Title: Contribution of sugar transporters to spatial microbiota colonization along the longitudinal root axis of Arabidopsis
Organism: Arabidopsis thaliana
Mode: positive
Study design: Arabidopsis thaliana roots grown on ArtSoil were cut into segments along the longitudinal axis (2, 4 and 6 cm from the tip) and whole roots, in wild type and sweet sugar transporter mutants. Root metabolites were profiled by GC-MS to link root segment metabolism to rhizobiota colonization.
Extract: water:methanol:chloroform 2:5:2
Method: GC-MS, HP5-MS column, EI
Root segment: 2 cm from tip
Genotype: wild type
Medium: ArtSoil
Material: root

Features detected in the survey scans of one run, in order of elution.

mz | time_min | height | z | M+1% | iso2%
129.048 | 7.02 | 4.3e3 | - | - | -
85.043 | 7.02 | 3.6e3 | - | - | -
73.392 | 7.02 | 2.6e3 | - | - | -
177.070 | 7.03 | 4.6e3 | - | - | -
219.080 | 7.03 | 3.8e3 | - | - | -
281.042 | 7.03 | 3.8e3 | - | - | -
250.963 | 7.03 | 1.6e4 | - | - | -
339.028 | 7.03 | 1.4e4 | 1 | 38 | 28
322.998 | 7.03 | 1.1e4 | 1 | 35 | -
269.986 | 7.03 | 9.2e3 | - | - | -
153.987 | 7.03 | 8.1e3 | - | - | -
190.995 | 7.03 | 7.7e3 | - | - | -
192.981 | 7.03 | 6.4e3 | - | - | -
285.000 | 7.03 | 5.3e3 | - | - | -
359.055 | 7.03 | 5.3e3 | 1 | 28 | -
222.930 | 7.03 | 5.0e3 | - | - | -
325.006 | 7.03 | 5.0e3 | 1 | 32 | 22
252.968 | 7.03 | 4.8e3 | - | - | -
251.962 | 7.03 | 3.7e3 | - | - | -
270.981 | 7.03 | 3.7e3 | - | - | -
236.948 | 7.03 | 3.6e3 | - | - | -
268.134 | 7.03 | 3.0e3 | - | - | -
154.486 | 7.03 | 2.9e3 | - | - | -
265.011 | 7.03 | 2.8e3 | - | - | -
176.981 | 7.03 | 2.5e3 | - | - | -
262.995 | 7.03 | 2.5e3 | 1 | 29 | -
154.987 | 7.03 | 2.5e3 | - | - | -
248.980 | 7.04 | 1.2e4 | 1 | 25 | -
155.047 | 7.04 | 7.5e3 | - | - | -
81.031 | 7.04 | 2.8e3 | - | - | -
207.025 | 7.04 | 8.2e3 | 1 | 20 | -
113.080 | 7.04 | 5.0e3 | - | - | -
98.056 | 7.04 | 2.7e3 | - | - | -
157.086 | 7.05 | 4.7e3 | - | - | -
117.045 | 7.05 | 6.5e3 | - | - | -
262.138 | 7.07 | 4.2e3 | - | - | -
100.051 | 7.07 | 3.2e3 | - | - | -
133.043 | 7.07 | 3.5e3 | - | - | -
248.121 | 7.07 | 2.6e3 | - | - | -
82.063 | 7.09 | 2.5e3 | - | - | -
71.047 | 7.09 | 1.0e4 | - | - | -
101.039 | 7.09 | 5.6e3 | 1 | 15 | -
111.065 | 7.09 | 3.6e3 | - | - | -
129.067 | 7.09 | 3.2e3 | - | - | -
117.067 | 7.12 | 4.1e3 | - | - | -
152.048 | 7.15 | 4.8e3 | 1 | 15 | 7
91.051 | 7.15 | 2.6e3 | - | - | -
135.053 | 7.15 | 2.6e3 | - | - | -
355.059 | 7.16 | 1.9e4 | 1 | 38 | 24
266.991 | 7.16 | 1.6e4 | 1 | 25 | 21
267.991 | 7.16 | 4.0e3 | - | - | -
85.037 | 7.17 | 4.6e3 | - | - | -
191.087 | 7.22 | 4.6e3 | - | - | -
157.063 | 7.24 | 7.6e3 | 1 | 14 | -
187.109 | 7.27 | 1.1e4 | 1 | 15 | 7
117.033 | 7.27 | 1.0e4 | - | - | -
131.038 | 7.27 | 5.5e3 | - | - | -
129.033 | 7.27 | 2.9e3 | - | - | -
266.994 | 7.30 | 6.2e3 | - | - | -
355.060 | 7.30 | 8.0e3 | - | - | -
266.991 | 7.30 | 6.8e3 | 1 | 30 | 23
131.032 | 7.31 | 1.7e4 | 1 | 15 | 15
66.019 | 7.31 | 7.5e3 | - | - | -
150.050 | 7.31 | 2.6e3 | - | - | -
165.056 | 7.34 | 1.9e4 | 1 | 16 | 5
106.062 | 7.34 | 7.8e3 | - | - | -
195.101 | 7.34 | 5.4e3 | 1 | 21 | -
82.528 | 7.34 | 3.8e3 | - | - | -
178.064 | 7.34 | 3.6e3 | - | - | -
70.063 | 7.39 | 1.6e4 | - | - | -
89.039 | 7.39 | 2.6e3 | - | - | -
207.026 | 7.40 | 1.7e4 | 1 | 25 | -
86.094 | 7.40 | 1.5e4 | 1 | 8 | -
266.012 | 7.40 | 8.3e3 | - | - | -
190.996 | 7.40 | 7.4e3 | 1 | 17 | 33
267.011 | 7.40 | 6.6e3 | - | - | -
353.080 | 7.40 | 2.8e3 | 1 | 33 | -
285.039 | 7.40 | 2.6e3 | 1 | 21 | -
149.051 | 7.40 | 2.3e4 | - | - | -
248.981 | 7.40 | 2.1e4 | 1 | 26 | 28
69.068 | 7.40 | 5.9e3 | - | - | -
133.039 | 7.40 | 3.4e3 | - | - | -
150.049 | 7.40 | 3.2e3 | - | - | -
117.018 | 7.40 | 3.1e3 | - | - | -
67.052 | 7.42 | 5.9e3 | - | - | -
355.060 | 7.42 | 3.3e3 | 1 | 31 | 22
266.994 | 7.42 | 3.2e3 | - | - | -
97.098 | 7.42 | 6.0e3 | 1 | 13 | -
109.098 | 7.42 | 5.6e3 | 1 | 15 | -
68.060 | 7.42 | 3.7e3 | - | - | -
82.075 | 7.42 | 3.3e3 | - | - | -
95.083 | 7.42 | 2.8e3 | - | - | -
124.120 | 7.42 | 2.8e3 | 1 | 16 | -
115.000 | 7.44 | 3.7e3 | - | - | -
118.995 | 7.44 | 3.2e3 | - | - | -
120.980 | 7.44 | 2.9e3 | - | - | -
98.998 | 7.44 | 2.7e3 | - | - | -
133.044 | 7.44 | 2.2e4 | - | - | -
211.022 | 7.44 | 2.1e4 | 1 | 17 | 6
256.064 | 7.44 | 1.5e4 | 1 | 21 | 10
195.000 | 7.44 | 1.5e4 | 1 | 15 | -
133.010 | 7.44 | 1.3e4 | - | - | -
134.991 | 7.44 | 1.1e4 | - | - | -
98.004 | 7.44 | 1.0e4 | - | - | -
89.039 | 7.44 | 5.6e3 | - | - | -
151.027 | 7.44 | 3.6e3 | - | - | -
180.958 | 7.44 | 3.5e3 | - | - | -
281.043 | 7.45 | 1.2e4 | 1 | 26 | 18
136.980 | 7.45 | 2.7e3 | - | - | -
117.067 | 7.47 | 2.9e3 | - | - | -
151.062 | 7.48 | 2.6e3 | - | - | -
184.035 | 7.52 | 1.8e4 | 1 | 11 | 3
134.040 | 7.52 | 1.7e4 | - | - | -
110.018 | 7.52 | 6.7e3 | - | - | -
241.047 | 7.52 | 3.7e3 | 1 | 18 | -
86.040 | 7.55 | 2.0e4 | 1 | 12 | -
102.034 | 7.55 | 1.6e4 | - | - | -
104.051 | 7.55 | 1.5e4 | - | - | -
119.073 | 7.55 | 1.5e4 | - | - | -
60.030 | 7.55 | 1.4e4 | - | - | -
130.056 | 7.55 | 1.3e4 | - | - | -
72.036 | 7.55 | 8.6e3 | - | - | -
162.072 | 7.55 | 8.4e3 | - | - | -
61.019 | 7.55 | 7.4e3 | - | - | -
100.051 | 7.55 | 3.3e3 | - | - | -
146.077 | 7.55 | 1.6e4 | - | - | -
99.035 | 7.55 | 1.1e4 | - | - | -
102.067 | 7.55 | 9.6e3 | - | - | -
171.072 | 7.55 | 7.4e3 | - | - | -
100.005 | 7.55 | 5.5e3 | - | - | -
116.043 | 7.55 | 5.0e3 | - | - | -
101.054 | 7.55 | 4.6e3 | - | - | -
189.082 | 7.55 | 3.4e3 | - | - | -
105.057 | 7.55 | 3.4e3 | - | - | -
70.020 | 7.55 | 3.1e3 | - | - | -
71.021 | 7.55 | 2.8e3 | - | - | -
176.087 | 7.56 | 4.3e3 | - | - | -
253.040 | 7.57 | 8.2e3 | - | - | -
237.010 | 7.57 | 3.6e3 | - | - | -
227.027 | 7.57 | 2.9e3 | - | - | -
225.046 | 7.57 | 2.7e3 | - | - | -
172.056 | 7.60 | 3.8e3 | - | - | -
188.088 | 7.60 | 4.6e3 | - | - | -
216.081 | 7.60 | 3.8e3 | - | - | -
117.069 | 7.60 | 3.3e3 | - | - | -
71.083 | 7.61 | 1.1e4 | - | - | -
85.099 | 7.61 | 5.0e3 | 1 | 13 | -
70.075 | 7.61 | 3.1e3 | - | - | -
75.102 | 7.63 | 4.5e3 | - | - | -
228.060 | 7.69 | 2.6e3 | - | - | -
117.069 | 7.79 | 1.0e4 | - | - | -
116.049 | 7.80 | 2.1e4 | - | - | -
91.033 | 7.80 | 1.9e4 | - | - | -
107.015 | 7.80 | 1.6e4 | - | - | -
195.032 | 7.80 | 1.5e4 | 1 | 12 | -
108.023 | 7.80 | 1.3e4 | - | - | -
127.020 | 7.80 | 1.3e4 | - | - | -
61.010 | 7.80 | 1.1e4 | - | - | -
143.010 | 7.80 | 1.0e4 | - | - | -
88.017 | 7.80 | 9.9e3 | - | - | -
131.069 | 7.80 | 8.6e3 | - | - | -
64.010 | 7.80 | 8.3e3 | - | - | -
126.013 | 7.80 | 8.2e3 | - | - | -
70.019 | 7.80 | 7.4e3 | - | - | -
200.066 | 7.80 | 6.5e3 | - | - | -
109.012 | 7.80 | 6.2e3 | - | - | -
100.019 | 7.80 | 5.8e3 | - | - | -
80.995 | 7.80 | 5.8e3 | - | - | -
232.036 | 7.80 | 5.7e3 | - | - | -
120.028 | 7.80 | 4.8e3 | - | - | -
227.050 | 7.80 | 4.6e3 | - | - | -
71.029 | 7.80 | 4.1e3 | - | - | -
86.034 | 7.80 | 3.6e3 | - | - | -
158.059 | 7.80 | 3.4e3 | - | - | -
90.019 | 7.80 | 2.8e3 | - | - | -
230.191 | 7.80 | 2.7e3 | - | - | -
92.033 | 7.80 | 2.6e3 | - | - | -
185.156 | 7.80 | 2.5e3 | - | - | -
95.030 | 7.80 | 2.5e3 | - | - | -
75.102 | 7.81 | 1.3e4 | - | - | -
198.024 | 7.81 | 6.3e3 | - | - | -
119.045 | 7.81 | 4.4e3 | - | - | -
88.052 | 7.81 | 3.9e3 | - | - | -
117.037 | 7.81 | 6.4e3 | - | - | -
248.982 | 7.84 | 3.6e3 | - | - | -
369.111 | 7.84 | 1.4e4 | 1 | 36 | 23
265.013 | 7.84 | 4.7e3 | - | - | -
207.026 | 7.84 | 4.6e3 | 1 | 25 | 14
117.033 | 7.84 | 4.5e3 | - | - | -
147.169 | 7.84 | 3.7e3 | - | - | -
156.044 | 7.85 | 2.5e3 | - | - | -
218.102 | 7.87 | 3.9e3 | - | - | -
169.027 | 7.91 | 5.1e3 | - | - | -
169.027 | 7.95 | 3.7e3 | 1 | 18 | -
227.108 | 7.96 | 3.5e3 | - | - | -
159.115 | 7.99 | 3.7e3 | - | - | -
248.982 | 8.04 | 1.8e4 | 1 | 25 | 26
207.026 | 8.04 | 1.8e4 | 1 | 20 | 14
190.996 | 8.04 | 6.3e3 | 1 | 21 | 31
299.059 | 8.04 | 3.1e3 | - | - | -
